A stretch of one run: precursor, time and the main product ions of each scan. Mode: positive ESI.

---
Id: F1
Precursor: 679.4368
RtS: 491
peak_mz: [151.0758,175.1123,188.0972,213.1117,236.1386,241.9174,246.1208,262.0804,266.1884,298.1955,309.1306,318.1787,339.2892,357.1569,369.2082,377.3164,401.2361,421.2523,475.3728,518.3476,529.3532,676.3983]
RelativeIntensity: [0.59,0.74,0.66,0.59,0.62,0.59,0.82,0.60,0.59,0.58,0.58,0.90,0.67,0.74,0.58,0.63,0.66,0.59,0.70,0.59,0.77,1.00]

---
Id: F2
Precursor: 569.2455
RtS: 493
peak_mz: [111.0079,123.1169,131.0837,179.0715,243.1226,255.1615,259.1304,275.1630,278.1390,280.1542,298.1949,301.1338,323.1785,361.2490,371.8726,405.1879,407.2417,505.8348,510.3301,521.6143,534.2908,566.3788]
RelativeIntensity: [0.58,0.57,0.60,0.67,1.00,0.64,0.56,0.57,0.57,0.65,0.75,0.65,0.57,0.60,0.56,0.57,0.56,0.71,0.78,0.62,0.61,0.56]

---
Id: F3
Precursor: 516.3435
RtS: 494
peak_mz: [105.0734,120.0556,120.9864,167.0890,181.0508,202.1207,204.1002,207.0624,229.9345,235.1304,246.1488,248.1318,249.1588,315.8823,341.2873,344.1827,364.8371,400.2400,403.2850,404.2027,455.2384,456.3080]
RelativeIntensity: [0.42,0.36,0.35,0.40,0.53,0.49,0.41,0.39,0.39,0.38,0.36,0.67,0.39,0.36,0.39,0.54,0.37,0.46,0.37,0.70,0.41,1.00]

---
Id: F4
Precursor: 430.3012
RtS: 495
peak_mz: [101.0587,120.9776,123.0397,134.9834,145.0985,152.1540,165.1318,169.0474,176.9978,223.1882,251.1325,265.1762,268.1240,275.0710,282.0835,291.0725,315.1575,318.1691,337.2693,345.2107,374.0603,427.3420]
RelativeIntensity: [0.42,0.39,0.34,0.99,0.34,0.33,0.39,0.34,0.37,0.34,0.36,0.37,0.41,0.41,0.32,0.37,0.33,1.00,0.31,0.34,0.31,0.32]

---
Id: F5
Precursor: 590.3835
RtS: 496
peak_mz: [62.0236,155.0178,180.0775,223.0933,223.1189,237.1185,242.1107,254.0714,280.1449,293.1376,323.1722,327.9376,333.2500,335.2222,379.2289,405.8302,530.3383,586.9400,587.2211,587.4211,588.2480,588.4142]
RelativeIntensity: [0.55,0.50,0.46,0.64,0.43,0.39,0.44,0.50,0.60,0.39,0.50,0.40,0.42,1.00,0.40,0.42,0.55,0.39,0.51,0.74,0.43,0.68]

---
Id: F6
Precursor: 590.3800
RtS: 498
peak_mz: [153.0884,197.0760,224.0990,235.1487,263.1706,275.1701,277.1730,278.1536,321.1251,334.2024,375.7290,421.9406,439.3196,442.8559,446.7176,455.2415,474.2471,529.2203,543.9688,575.6628,587.2189,588.3453]
RelativeIntensity: [0.48,0.57,0.55,0.44,0.45,0.48,0.63,0.51,0.45,0.46,0.51,0.45,0.51,0.44,0.48,0.75,0.51,0.55,0.52,0.47,0.93,1.00]

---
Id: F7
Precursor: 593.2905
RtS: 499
peak_mz: [174.1102,205.0881,220.1568,223.0574,243.2068,263.1447,279.1643,299.0003,303.3108,311.1389,338.8979,349.2682,371.1674,389.0587,440.2253,530.3635,551.2858,590.3691,591.2632,591.3145,591.3722,591.4106]
RelativeIntensity: [0.45,0.47,0.38,0.43,0.44,0.41,0.50,0.42,0.41,0.50,0.39,0.41,0.44,0.40,0.41,0.42,0.42,1.00,0.86,0.39,0.79,0.83]

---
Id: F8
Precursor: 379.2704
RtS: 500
peak_mz: [98.9861,111.0815,111.1130,115.0281,125.0926,134.1091,150.1012,155.0115,177.1593,180.1414,182.1613,202.0779,221.1087,250.1116,270.3152,279.1562,289.1842,313.2086,314.2113,319.2090,328.8751,331.2182]
RelativeIntensity: [1.00,0.25,0.29,0.29,0.24,0.31,0.34,0.89,0.31,0.27,0.26,0.27,0.23,0.34,0.32,0.23,0.27,0.31,0.24,0.27,0.24,0.42]

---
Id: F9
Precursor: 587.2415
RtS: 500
peak_mz: [165.0986,174.1391,175.1175,191.1668,213.0739,253.0950,262.1498,280.1592,297.0966,327.2565,338.7293,348.1494,421.2545,422.2561,432.3060,455.2419,487.0209,493.2205,531.3582,531.4524,544.2553,585.3922]
RelativeIntensity: [0.70,0.79,0.58,0.59,0.68,0.59,0.61,0.63,0.70,0.59,0.61,0.61,0.84,0.86,0.79,1.00,0.63,0.63,0.70,0.61,0.78,0.89]

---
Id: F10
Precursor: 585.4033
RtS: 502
peak_mz: [94.0226,173.1319,175.9507,186.1232,211.1529,237.1029,273.1070,289.2078,298.1678,330.2281,347.2437,382.2225,384.2018,388.2545,390.2803,421.2516,465.2294,484.2180,508.2825,531.3663,583.3301,583.3845]
RelativeIntensity: [0.24,0.25,0.27,0.25,0.23,0.24,0.24,0.25,0.22,0.25,0.24,0.26,0.25,0.24,0.24,1.00,0.23,0.32,0.22,0.22,0.25,0.30]

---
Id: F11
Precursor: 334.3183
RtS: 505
peak_mz: [91.0554,93.0727,107.0857,109.1013,121.1033,122.1033,128.9860,131.0840,134.0907,141.0538,147.1223,149.1056,155.0028,163.1505,173.1345,189.1769,222.1606,226.8245,237.1122,238.2137,239.0838,332.3298]
RelativeIntensity: [0.32,0.32,0.70,0.60,1.00,0.35,0.40,0.33,0.33,0.32,0.37,0.38,0.32,0.43,0.37,0.36,0.33,0.32,0.49,0.36,0.31,0.89]

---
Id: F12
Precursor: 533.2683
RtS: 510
peak_mz: [119.0861,128.0779,217.1438,238.1531,362.1906,417.2209,423.2307,425.2108,431.3396,446.0673,473.4452,477.2639,500.2195,505.2525,506.2656,515.2424,516.2416,517.2567,518.2258,530.3882,531.3002,531.3700]
RelativeIntensity: [0.12,0.08,0.12,0.08,0.11,0.09,0.10,0.08,0.10,0.09,0.09,0.13,0.11,0.23,0.10,1.00,0.61,0.09,0.11,0.14,0.11,0.28]

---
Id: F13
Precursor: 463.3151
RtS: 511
peak_mz: [97.0616,121.0633,133.1041,137.0689,137.0969,181.1221,197.0400,223.1054,235.1461,237.0391,250.1448,251.1551,294.1679,294.3079,307.1467,325.2763,351.1798,352.2009,405.2736,461.2516,461.3437,461.3685]
RelativeIntensity: [0.36,0.43,0.37,0.40,0.36,0.36,0.46,0.46,0.37,0.38,0.54,0.46,0.39,0.37,0.68,0.37,1.00,0.73,0.44,0.47,0.58,0.46]

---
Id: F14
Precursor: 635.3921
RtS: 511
peak_mz: [105.0703,165.0171,169.0297,169.1151,251.1236,313.2661,331.2226,335.3028,355.2456,359.2558,371.2334,377.2422,463.2278,464.2385,518.3304,546.2189,573.4092,575.3549,576.3833,632.4188,633.4300,633.4846]
RelativeIntensity: [0.34,0.34,0.34,0.34,0.36,0.44,0.33,0.40,0.42,0.38,0.33,1.00,0.48,0.53,0.32,0.46,0.49,0.53,0.55,0.48,0.42,0.41]

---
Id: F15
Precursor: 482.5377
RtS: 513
peak_mz: [93.0679,104.1032,109.1018,111.0836,123.1137,161.1306,203.0211,233.2297,240.7670,249.0802,254.2702,256.1214,258.2865,289.0894,305.1748,317.1746,372.2295,389.2312,432.2810,464.5156,466.5031,480.3193]
RelativeIntensity: [0.67,0.58,0.62,0.84,0.60,0.67,0.62,0.71,0.74,0.60,0.77,0.58,0.66,0.66,0.58,0.70,0.64,1.00,0.58,0.82,0.58,0.56]

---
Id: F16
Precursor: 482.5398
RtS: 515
peak_mz: [109.1031,121.0981,137.0850,140.9938,201.0861,209.1412,223.1258,237.1121,254.2879,255.2941,258.2762,310.2059,315.1506,327.1234,360.1535,401.8663,429.4101,440.1461,450.2330,464.5182,465.5260,480.5169]
RelativeIntensity: [0.79,0.47,0.45,0.48,0.45,0.51,0.45,0.44,1.00,0.48,0.77,0.51,0.44,0.44,0.43,0.62,0.59,0.45,0.46,0.62,0.57,0.98]

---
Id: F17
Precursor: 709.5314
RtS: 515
peak_mz: [125.1060,155.0054,157.1213,184.0817,193.0869,204.1373,213.1118,261.2595,321.2158,346.1641,351.2201,360.1800,364.1786,367.1828,372.2535,377.2380,378.7870,410.2364,504.2034,547.5538,594.4908,649.4451]
RelativeIntensity: [0.14,0.15,0.15,0.15,0.16,0.14,0.15,0.15,0.18,0.28,0.16,0.15,0.15,0.16,0.16,1.00,0.20,0.19,0.15,0.15,0.15,0.16]

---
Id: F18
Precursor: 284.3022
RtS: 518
peak_mz: [93.0738,99.0778,102.0914,107.0886,111.0712,111.1173,112.9924,118.9787,128.1069,132.0521,135.1194,150.9475,154.0184,170.0143,180.9761,200.1997,210.1269,231.1285,240.9249,243.2537,257.1039,264.1081]
RelativeIntensity: [0.33,0.29,1.00,0.22,0.27,0.34,0.33,0.23,0.32,0.22,0.37,0.27,0.26,0.25,0.24,0.28,0.40,0.23,0.22,0.22,0.23,0.22]

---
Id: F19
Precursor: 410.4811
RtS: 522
peak_mz: [95.0853,112.9999,125.0949,135.0837,145.0003,151.0807,183.1217,187.1213,195.1140,215.2674,225.1312,229.0242,239.1364,242.2803,250.1118,269.2106,277.1349,297.1621,312.0386,319.2200,382.3943,397.2595]
RelativeIntensity: [0.42,1.00,0.41,0.40,0.46,0.50,0.41,0.47,0.46,0.49,0.44,0.54,0.50,0.38,0.38,0.54,0.45,0.63,0.48,0.43,0.40,0.39]

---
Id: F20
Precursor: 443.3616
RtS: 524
peak_mz: [109.0688,121.1005,139.0825,147.0665,149.1301,158.9620,201.1062,204.0978,205.0862,217.0321,222.1610,277.1319,284.2878,320.3628,330.2523,332.1830,365.2450,386.2027,412.3763,423.3898,441.3575,441.4421]
RelativeIntensity: [0.19,0.21,0.21,0.26,0.25,0.19,0.21,0.26,0.20,0.25,0.28,0.19,0.19,0.21,0.28,0.19,0.21,0.21,0.19,0.26,1.00,0.20]

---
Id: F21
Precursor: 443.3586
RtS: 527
peak_mz: [107.0862,121.0651,123.1191,152.1686,169.0550,177.1591,179.1062,183.0593,191.1362,205.1962,241.1962,261.2301,285.1534,317.2098,322.1776,344.2458,375.2734,397.2388,399.3043,401.2355,401.2988,441.3506]
RelativeIntensity: [0.43,0.40,0.45,0.54,0.40,0.43,0.40,0.43,0.37,0.49,0.45,0.56,0.48,0.47,0.40,0.37,0.37,0.46,0.37,0.46,0.37,1.00]

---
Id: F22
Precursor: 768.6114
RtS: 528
peak_mz: [163.1430,180.1389,183.8145,184.0733,185.0849,215.1826,226.9445,245.2224,280.3181,288.9347,295.1720,301.1829,301.2140,309.2812,377.2199,386.2453,417.1507,431.3095,446.4234,590.5135,641.4409,765.5311]
RelativeIntensity: [0.09,0.08,0.10,1.00,0.09,0.09,0.08,0.08,0.09,0.09,0.11,0.09,0.08,0.10,0.08,0.08,0.11,0.08,0.10,0.10,0.09,0.09]

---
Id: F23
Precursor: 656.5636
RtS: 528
peak_mz: [137.0594,154.0899,185.1201,191.1091,223.1705,226.9565,233.0811,237.1338,263.0900,297.1380,315.2143,317.1628,319.2413,349.2386,350.2100,441.3454,493.2650,532.4681,533.4753,599.4337,653.3821,654.5313]
RelativeIntensity: [0.66,0.64,0.57,0.73,0.65,0.81,0.83,0.58,0.65,0.57,0.62,0.74,0.66,0.75,0.66,0.60,0.64,1.00,0.75,0.58,0.62,0.84]

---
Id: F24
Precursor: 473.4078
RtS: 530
peak_mz: [71.0633,123.0840,134.9819,150.1013,163.0287,179.0694,197.0454,248.1704,251.0571,257.0623,257.2697,292.8957,294.1744,305.0963,307.1917,313.0449,331.2681,361.1553,407.2469,417.2174,418.3061,431.3593]
RelativeIntensity: [0.56,0.62,0.64,0.67,0.46,0.56,0.46,0.49,0.76,0.48,0.46,0.65,0.53,1.00,0.48,0.48,0.56,0.96,0.56,0.95,0.54,0.58]

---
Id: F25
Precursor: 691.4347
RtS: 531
peak_mz: [81.9004,133.0855,165.0884,184.0682,233.1145,291.2629,319.1523,338.2169,349.2213,353.2634,353.2896,355.1738,358.3071,361.2536,377.2547,429.2741,461.3002,462.3667,474.3581,489.4399,671.2839,689.5334]
RelativeIntensity: [0.30,0.31,0.27,0.25,0.30,0.28,0.32,0.26,0.28,0.25,0.34,0.35,1.00,0.28,0.25,0.28,0.28,0.27,0.30,0.25,0.28,0.28]

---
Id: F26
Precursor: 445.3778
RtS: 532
peak_mz: [107.0451,119.0849,125.0903,131.0452,141.0561,191.0016,194.0837,212.1597,214.1735,221.1234,235.0937,237.1519,258.1257,263.1511,273.1685,279.1195,312.2140,344.2535,372.2148,407.3548,443.3062,443.3517]
RelativeIntensity: [0.67,0.67,0.75,0.75,0.70,0.83,0.67,0.70,0.65,0.73,0.89,0.70,0.67,0.71,0.75,0.83,0.83,0.68,0.67,0.65,1.00,0.94]

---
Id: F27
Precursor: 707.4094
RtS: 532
peak_mz: [123.0441,137.1059,203.1261,237.1244,322.2422,323.1504,326.2059,333.2133,333.2714,346.1688,365.2515,375.3248,376.2692,380.1980,393.1521,419.2546,439.2360,579.5084,646.4394,670.9481,685.4838,705.4281]
RelativeIntensity: [0.52,0.48,0.52,0.48,0.48,0.72,0.49,0.55,0.56,0.69,0.49,1.00,0.52,0.48,0.49,0.71,0.62,0.57,0.49,0.54,0.49,0.75]

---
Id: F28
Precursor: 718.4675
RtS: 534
peak_mz: [108.9709,115.0794,123.0456,135.0512,216.9145,226.9475,237.1073,247.2399,263.1287,291.2390,301.2346,308.1201,345.2663,373.1257,376.9029,415.2648,465.3242,503.1983,533.3125,567.3602,656.4074,716.4418]
RelativeIntensity: [0.53,0.54,0.68,0.53,0.58,0.70,0.53,0.61,0.54,0.61,0.58,0.59,0.53,0.51,0.51,0.62,0.64,0.51,0.51,0.54,0.57,1.00]

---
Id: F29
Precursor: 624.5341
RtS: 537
peak_mz: [133.1015,157.0498,158.9657,163.1505,179.1757,193.1228,197.0815,234.1464,241.1100,243.8062,262.1371,280.1597,281.1516,281.1765,289.1436,339.2056,445.2716,464.4099,511.5578,621.4316,622.4159,622.4650]
RelativeIntensity: [0.43,0.61,0.41,0.38,0.41,0.38,0.41,0.70,0.45,0.45,0.43,0.44,0.39,0.55,0.39,0.39,0.39,0.39,0.49,0.43,1.00,0.58]

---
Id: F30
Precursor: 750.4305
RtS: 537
peak_mz: [117.0903,155.1094,157.0974,168.0862,215.0307,296.3115,313.1749,332.1460,359.2448,406.2589,413.3096,446.3363,446.3894,447.2842,481.2664,709.3874,710.3893,711.3848,712.3799,747.4398,747.5571,748.4955]
RelativeIntensity: [0.17,0.19,0.19,0.20,0.17,0.19,0.17,0.17,0.24,0.19,0.17,0.17,0.18,0.26,0.19,1.00,0.68,0.33,0.19,0.24,0.19,0.17]

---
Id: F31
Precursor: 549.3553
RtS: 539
peak_mz: [151.0753,167.0732,183.0687,201.0703,207.0630,223.1222,225.0718,227.0891,268.3124,293.1724,377.1883,378.2012,434.2585,437.2198,489.3230,493.5565,511.3284,546.3735,546.4482,547.3768,547.4390,547.4824]
RelativeIntensity: [0.28,0.47,0.68,0.28,0.29,0.29,0.57,0.35,0.31,0.36,0.45,0.55,0.42,0.56,0.49,0.40,0.29,1.00,0.28,0.99,0.31,0.32]

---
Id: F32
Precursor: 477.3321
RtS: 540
peak_mz: [101.0564,123.1133,153.0547,163.1451,171.0637,172.1162,195.0578,224.9125,253.0659,258.2812,259.1622,283.0999,308.3254,361.1882,365.1879,413.2925,415.3181,439.1266,474.8336,475.2687,475.3438,475.3772]
RelativeIntensity: [0.36,0.30,1.00,0.30,0.30,0.61,0.31,0.30,0.75,0.35,0.33,0.36,0.33,0.30,0.71,0.33,0.36,0.34,0.37,0.57,0.69,0.65]

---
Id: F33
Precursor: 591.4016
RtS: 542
peak_mz: [101.0607,108.0898,135.1207,210.1066,239.0871,239.2102,248.0983,265.1019,277.1780,279.2462,294.1778,334.2099,419.2911,475.3836,479.2596,480.2622,481.2407,588.5112,589.2726,589.3325,589.3828,589.4434]
RelativeIntensity: [0.45,0.36,0.35,0.35,0.34,0.36,0.41,0.46,0.38,0.39,0.34,0.38,0.34,0.36,1.00,0.38,0.36,0.44,0.50,0.43,0.59,0.52]

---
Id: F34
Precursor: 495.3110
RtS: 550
peak_mz: [95.0950,109.0998,123.0840,123.1207,125.0994,139.0683,156.9692,169.0217,177.0906,181.0992,190.1007,191.1834,237.1062,250.0426,286.3147,306.1391,315.1719,321.2073,343.2538,492.3019,492.5051,493.3063]
RelativeIntensity: [0.79,0.60,1.00,0.95,0.63,0.60,0.60,0.67,0.62,0.62,0.64,0.56,0.64,0.55,0.56,0.62,0.62,0.60,0.58,0.62,0.59,0.75]

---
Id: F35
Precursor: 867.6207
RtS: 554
peak_mz: [137.1314,169.0277,171.0718,226.9535,362.9297,391.2793,392.2844,413.2702,415.3495,438.5025,474.3528,475.3568,477.3170,478.3210,479.3333,482.2665,482.5246,495.2940,496.3004,497.3029,503.4068,865.6270]
RelativeIntensity: [0.07,0.13,0.07,0.10,0.10,0.18,0.14,0.08,0.07,0.14,0.09,0.17,1.00,0.24,0.09,0.09,0.25,0.39,0.25,0.08,0.09,0.10]

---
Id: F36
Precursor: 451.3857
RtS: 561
peak_mz: [97.1026,111.0816,112.9987,114.0923,123.1182,135.1184,137.1293,151.1615,180.9787,195.1223,237.1032,249.1747,262.1418,263.1611,281.1452,301.1371,303.3131,305.2135,307.1777,319.1880,421.2380,449.2842]
RelativeIntensity: [0.36,0.38,0.43,0.75,0.38,0.41,0.41,0.39,0.41,0.41,0.40,0.39,0.40,0.46,0.38,0.36,0.48,0.39,0.43,0.53,0.41,1.00]

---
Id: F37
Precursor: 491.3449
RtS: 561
peak_mz: [109.0957,135.0027,167.0715,211.0973,223.1004,255.1575,266.1431,293.1273,306.1809,311.1392,319.1844,320.2236,333.2863,363.2652,375.3373,379.2076,431.3172,488.3622,489.3002,489.3464,489.3911,489.4250]
RelativeIntensity: [0.43,0.46,0.96,0.50,0.53,0.46,0.45,0.53,0.50,0.44,0.46,0.50,0.50,0.47,0.53,0.82,0.46,0.57,1.00,0.58,0.72,0.75]

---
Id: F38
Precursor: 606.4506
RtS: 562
peak_mz: [97.1006,217.1197,222.1576,235.1333,247.1460,258.1479,276.1583,277.1651,304.1459,319.1878,321.3355,322.1665,323.1577,336.1776,364.1747,435.2946,445.3778,494.3103,603.3901,603.4361,603.5033,604.3864]
RelativeIntensity: [0.46,0.32,0.29,0.38,0.30,0.58,1.00,0.40,0.50,0.30,0.34,0.39,0.49,0.60,0.31,0.31,0.30,0.37,0.41,0.38,0.39,0.32]

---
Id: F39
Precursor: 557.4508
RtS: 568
peak_mz: [109.0166,137.0990,181.0804,184.0709,217.0845,226.9574,237.1095,261.1372,284.2968,285.2974,291.1541,308.9697,331.2617,338.1582,360.2669,362.2112,497.4170,541.4466,554.3721,554.3992,555.3657,555.4113]
RelativeIntensity: [0.13,0.14,0.14,0.15,0.15,0.12,0.18,0.14,1.00,0.41,0.12,0.12,0.14,0.14,0.15,0.14,0.15,0.15,0.20,0.13,0.15,0.16]

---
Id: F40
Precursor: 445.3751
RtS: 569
peak_mz: [102.0676,106.9547,125.0615,133.1154,151.1541,151.9995,229.1296,247.1712,265.1537,275.1141,284.2976,291.1610,317.2140,319.1880,343.2096,357.9776,370.3590,387.3115,399.2375,432.0332,443.2290,443.3058]
RelativeIntensity: [0.85,0.85,0.69,0.71,0.80,0.66,0.81,1.00,0.69,0.78,0.80,0.69,0.68,0.75,0.85,0.78,0.73,0.75,0.75,0.78,0.68,0.75]

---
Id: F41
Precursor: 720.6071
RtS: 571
peak_mz: [98.1132,113.0004,153.1696,169.0236,170.0270,183.1377,195.0026,242.9244,279.0963,291.1846,352.3248,380.1981,381.3439,435.2864,438.3206,482.5359,547.3254,604.3923,663.5056,717.4697,718.4520,718.5179]
RelativeIntensity: [0.16,0.38,0.14,1.00,0.22,0.14,0.13,0.13,0.13,0.13,0.13,0.14,0.14,0.13,0.14,0.23,0.13,0.13,0.13,0.24,0.18,0.21]

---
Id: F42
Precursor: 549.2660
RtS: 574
peak_mz: [101.0627,110.1062,111.1193,156.9596,163.1506,230.9286,281.9365,303.3143,313.2103,351.7088,414.2734,449.2326,449.2869,481.2631,482.2713,483.2764,483.3079,516.8262,546.3451,547.2561,547.3793,547.4592]
RelativeIntensity: [0.08,0.08,0.10,0.08,0.08,0.09,0.08,0.08,0.08,0.08,0.08,0.08,0.08,1.00,0.20,0.09,0.12,0.09,0.11,0.12,0.11,0.15]

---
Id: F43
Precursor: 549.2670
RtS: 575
peak_mz: [136.1223,218.9129,229.9170,237.1067,282.1979,283.1449,285.2083,301.1317,363.3152,449.2422,459.3907,481.2681,482.2653,483.2803,485.2713,492.5473,493.5357,546.4625,547.3160,547.3527,547.4125,547.4458]
RelativeIntensity: [0.12,0.11,0.11,0.11,0.14,0.11,0.12,0.11,0.13,0.39,0.13,1.00,0.35,0.15,0.17,0.14,0.11,0.14,0.14,0.14,0.42,0.25]

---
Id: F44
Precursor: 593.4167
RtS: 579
peak_mz: [167.0736,195.0659,211.0595,213.0759,419.2351,421.2529,422.2510,445.3262,474.3029,479.2572,512.2763,531.3683,532.3719,533.3819,534.3844,538.5280,549.2454,590.3679,590.4327,590.4904,591.1564,591.3824]
RelativeIntensity: [0.10,0.16,0.30,0.48,0.16,0.19,0.10,0.09,0.13,0.32,0.11,0.18,0.18,0.23,0.22,0.08,0.09,0.12,0.08,0.09,0.08,1.00]

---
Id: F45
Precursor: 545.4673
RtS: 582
peak_mz: [98.0600,163.1058,165.0909,179.0692,240.1251,251.1167,253.1456,415.2420,448.2838,449.2423,457.4354,481.2641,483.4301,484.4445,497.2509,503.5225,527.4483,529.4413,543.2726,543.3235,543.3807,543.4368]
RelativeIntensity: [0.28,0.29,0.28,0.34,0.29,0.27,0.33,0.27,0.27,0.31,0.45,0.75,0.37,0.29,0.28,0.33,0.82,0.33,0.28,0.36,0.73,1.00]

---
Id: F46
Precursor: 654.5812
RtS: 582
peak_mz: [111.1109,118.0966,121.1046,155.1044,158.9703,163.1556,180.1067,197.1095,210.0891,224.7937,235.0998,242.9275,263.1318,297.2027,311.2202,333.2460,339.2520,443.3124,496.3207,591.4045,638.5251,652.5431]
RelativeIntensity: [0.28,0.30,0.33,0.27,0.27,0.30,0.28,0.29,0.28,0.29,0.29,0.28,0.27,0.27,0.32,0.27,0.39,0.30,0.27,0.29,0.29,1.00]

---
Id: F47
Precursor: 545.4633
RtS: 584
peak_mz: [80.0663,193.0861,219.1008,235.1243,241.1440,263.2448,296.9046,340.1925,361.2631,402.2892,426.3305,449.2384,457.4391,481.2646,485.3883,499.4504,515.2979,542.4148,543.2681,543.3682,543.4359,543.4840]
RelativeIntensity: [0.25,0.43,0.26,0.38,0.28,0.25,0.28,0.27,0.28,0.26,0.27,0.83,0.55,0.99,0.27,0.27,0.28,0.31,0.26,0.44,1.00,0.28]

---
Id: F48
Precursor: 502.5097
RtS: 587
peak_mz: [158.9630,169.0246,170.0560,226.9599,237.1005,251.1237,269.2097,275.1652,279.1269,286.1771,291.2314,390.2708,399.3615,436.5342,445.2140,446.3107,468.3096,485.3149,485.3882,499.2801,500.2704,500.5232]
RelativeIntensity: [0.37,0.45,0.37,0.40,0.42,0.42,0.42,0.44,0.38,0.37,0.38,0.84,0.44,0.39,0.38,0.38,0.41,0.44,0.60,0.47,0.38,1.00]

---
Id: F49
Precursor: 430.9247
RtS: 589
peak_mz: [73.1030,93.0893,149.0233,158.9666,159.0811,179.1069,211.1700,226.9519,227.1429,232.9083,233.0845,290.1911,303.1867,314.2474,343.1955,362.1325,385.2702,388.2553,428.2735,429.2602,429.2905,429.3248]
RelativeIntensity: [0.20,0.17,0.26,1.00,0.23,0.17,0.23,0.42,0.17,0.17,0.17,0.17,0.17,0.17,0.22,0.19,0.19,0.22,0.23,0.50,0.49,0.51]

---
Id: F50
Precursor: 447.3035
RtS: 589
peak_mz: [107.9658,124.9349,181.1210,204.1008,235.1381,279.1512,280.1654,293.1756,294.2022,305.2140,331.1973,373.3341,376.1921,387.3185,389.1876,390.2265,399.2431,401.3048,444.3577,445.2828,445.3643,445.4641]
RelativeIntensity: [0.46,0.45,0.45,0.54,0.48,0.58,0.44,0.49,0.45,0.48,0.46,0.46,0.45,0.47,0.55,0.56,0.53,0.45,0.66,1.00,0.77,0.47]

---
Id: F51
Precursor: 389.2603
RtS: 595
peak_mz: [141.9487,147.9388,149.0181,163.0768,193.0786,263.1285,264.1627,277.1395,278.1295,308.2563,325.1500,329.1892,331.1855,333.1988,341.1990,345.2144,347.1808,347.2995,350.8022,371.2095,385.2560,387.2329]
RelativeIntensity: [0.68,0.61,0.46,0.54,0.50,0.55,0.59,0.62,0.50,0.46,0.50,0.57,0.51,0.47,0.46,0.47,0.49,0.45,0.55,0.43,0.49,1.00]

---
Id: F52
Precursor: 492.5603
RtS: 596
peak_mz: [59.9457,181.1021,190.0927,219.1189,222.1322,226.9478,251.1235,254.2843,261.1441,287.1003,296.7303,323.9315,325.1219,333.2831,383.2240,393.2358,411.3867,420.2586,428.3679,455.3412,475.2391,490.5346]
RelativeIntensity: [0.54,0.53,0.56,0.59,0.58,0.55,0.59,0.92,0.67,0.68,0.55,0.71,0.60,0.53,0.54,0.53,0.53,0.58,0.59,0.67,0.59,1.00]

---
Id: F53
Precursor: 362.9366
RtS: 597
peak_mz: [111.1161,121.0981,123.0473,128.1069,137.0570,149.0595,149.1081,156.1399,158.9644,177.0932,189.0538,216.1091,223.2388,227.0975,242.2829,291.2798,301.1413,303.2386,349.3450,361.1642,361.2393,361.2675]
RelativeIntensity: [0.20,0.19,0.20,0.24,0.20,0.22,0.23,0.27,0.35,0.23,0.23,0.29,0.20,0.20,0.21,0.26,0.24,0.21,0.28,0.48,1.00,0.75]

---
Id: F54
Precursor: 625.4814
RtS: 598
peak_mz: [87.0808,124.1240,158.9651,163.0749,181.0496,191.0724,207.0638,209.0800,216.9273,217.0406,226.9511,235.0623,253.0693,294.9408,382.1062,439.2989,483.2817,527.4593,622.4260,622.5382,623.4009,623.4888]
RelativeIntensity: [0.21,0.23,0.31,0.32,0.73,0.35,0.37,0.31,0.27,0.30,0.58,0.49,1.00,0.22,0.22,0.22,0.25,0.25,0.28,0.24,0.22,0.28]

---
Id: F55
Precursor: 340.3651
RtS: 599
peak_mz: [97.1027,125.0661,128.1183,130.1225,142.1269,144.1557,153.1330,158.1575,161.1335,172.1700,186.1835,201.1994,209.1962,214.2143,219.8738,229.1660,270.2831,271.2820,284.3047,296.3053,298.3164,338.2321]
RelativeIntensity: [0.96,0.45,0.46,0.55,0.60,0.67,0.60,0.71,0.48,0.49,0.54,1.00,0.49,0.56,0.55,0.45,0.59,0.52,0.63,0.44,0.61,0.48]

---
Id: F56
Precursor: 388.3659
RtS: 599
peak_mz: [123.0444,131.0865,151.0296,166.0850,178.0589,191.1782,193.1260,203.1010,217.0732,218.1066,231.1105,249.1530,250.1122,263.1421,277.1154,291.1512,297.2002,303.1831,332.1867,333.2032,341.1974,359.2482]
RelativeIntensity: [0.51,0.42,0.57,0.42,0.51,0.43,0.48,0.49,0.49,0.48,0.58,0.65,0.44,0.64,0.54,0.51,0.44,0.42,0.46,0.60,1.00,0.48]

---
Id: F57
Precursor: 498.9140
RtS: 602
peak_mz: [101.0588,128.1430,136.0756,158.9628,226.9518,227.9532,255.2944,268.3036,283.1177,283.3287,307.1674,333.2364,340.1782,385.2526,423.4018,433.2215,435.4697,440.2466,450.0518,458.2633,495.5702,496.5742]
RelativeIntensity: [0.24,0.27,0.27,0.72,1.00,0.23,0.25,0.33,0.29,0.29,0.29,0.26,0.23,0.28,0.24,0.33,0.31,0.30,0.26,0.29,0.26,0.33]

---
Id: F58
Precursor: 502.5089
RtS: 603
peak_mz: [98.0620,135.0535,158.9597,165.0909,169.0500,173.0194,184.8926,233.1143,267.1504,304.1362,311.1038,347.1585,361.3214,415.3434,416.3905,445.3224,457.2845,485.4000,487.3185,499.3769,500.2557,500.5214]
RelativeIntensity: [0.17,0.14,0.20,0.14,0.15,0.14,0.16,0.14,0.14,0.14,0.14,0.14,0.15,0.18,0.15,0.14,0.22,0.24,0.24,0.16,0.18,1.00]

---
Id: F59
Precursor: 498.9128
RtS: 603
peak_mz: [111.0836,121.1002,123.0795,139.0775,145.1009,158.9639,158.9963,187.1157,213.1117,226.9552,235.1273,251.1293,254.2869,289.2113,409.2129,417.3862,495.5691,496.3155,496.5687,496.8317,497.2165,497.4117]
RelativeIntensity: [0.23,0.26,0.28,0.22,0.26,1.00,0.26,0.24,0.25,0.23,0.26,0.24,0.38,0.24,0.23,0.25,0.47,0.23,0.44,0.25,0.23,0.37]

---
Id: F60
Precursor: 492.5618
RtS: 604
peak_mz: [97.1024,111.0080,158.9635,165.0882,218.9217,219.1035,224.8830,230.9706,231.0856,237.1089,242.2856,270.3139,271.3172,289.9121,361.2909,402.3073,427.3046,489.3545,489.5096,490.3126,490.4150,490.4501]
RelativeIntensity: [0.58,0.66,0.74,0.74,0.83,0.57,0.57,0.63,0.53,0.57,0.76,0.82,0.80,0.53,0.55,0.54,0.53,0.68,0.57,0.54,1.00,0.69]

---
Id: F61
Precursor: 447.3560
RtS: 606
peak_mz: [149.0220,158.9677,161.1306,169.0784,204.0148,217.1225,224.2002,263.1672,277.1790,330.7437,333.2267,336.2100,357.2432,359.2549,375.3123,389.2125,389.2366,400.4867,403.2837,445.2816,445.3370,445.3573]
RelativeIntensity: [0.54,0.35,0.34,0.32,0.32,0.33,0.44,0.32,0.34,0.41,0.38,0.36,0.33,0.36,0.36,0.38,0.43,0.32,0.36,0.92,0.64,1.00]

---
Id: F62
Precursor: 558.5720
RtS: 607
peak_mz: [123.0444,132.9960,158.9651,181.1260,207.1026,216.9225,219.1304,222.1281,226.9473,240.1006,261.1116,311.1251,319.2199,336.9991,361.2650,431.2723,438.2942,500.7904,512.9109,555.4727,556.4466,556.4643]
RelativeIntensity: [0.64,0.64,0.67,0.65,0.65,0.62,0.71,0.62,1.00,0.65,0.64,0.64,0.64,0.72,0.78,0.62,0.72,0.65,0.67,0.97,0.94,0.87]

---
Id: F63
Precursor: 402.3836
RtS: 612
peak_mz: [105.0702,107.0864,109.1393,117.0629,132.0780,150.0920,151.0856,156.1398,168.8276,231.0889,249.1809,273.1522,273.1705,285.1337,287.1504,291.1507,319.2412,331.2079,332.2079,333.1633,333.2789,385.2288]
RelativeIntensity: [0.26,0.18,0.18,0.21,0.22,1.00,0.14,0.15,0.21,0.16,0.15,0.18,0.16,0.17,0.15,0.14,0.15,0.15,0.15,0.14,0.31,0.15]

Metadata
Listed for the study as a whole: Acropora, Porites
Mass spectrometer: maXis
Preparation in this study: Tissue discs extracted in 70% methanol/30% water; Bruker maXis qTOF, water-acetonitrile gradient with 0.1% formic acid, 0.5 ml/min, positive mode data-dependent MS/MS.
Sample: material: coral or algae tissue disc; setting: Vostok island; transect sample: C; extract: 70% methanol; method: maXis qTOF positive mode
Data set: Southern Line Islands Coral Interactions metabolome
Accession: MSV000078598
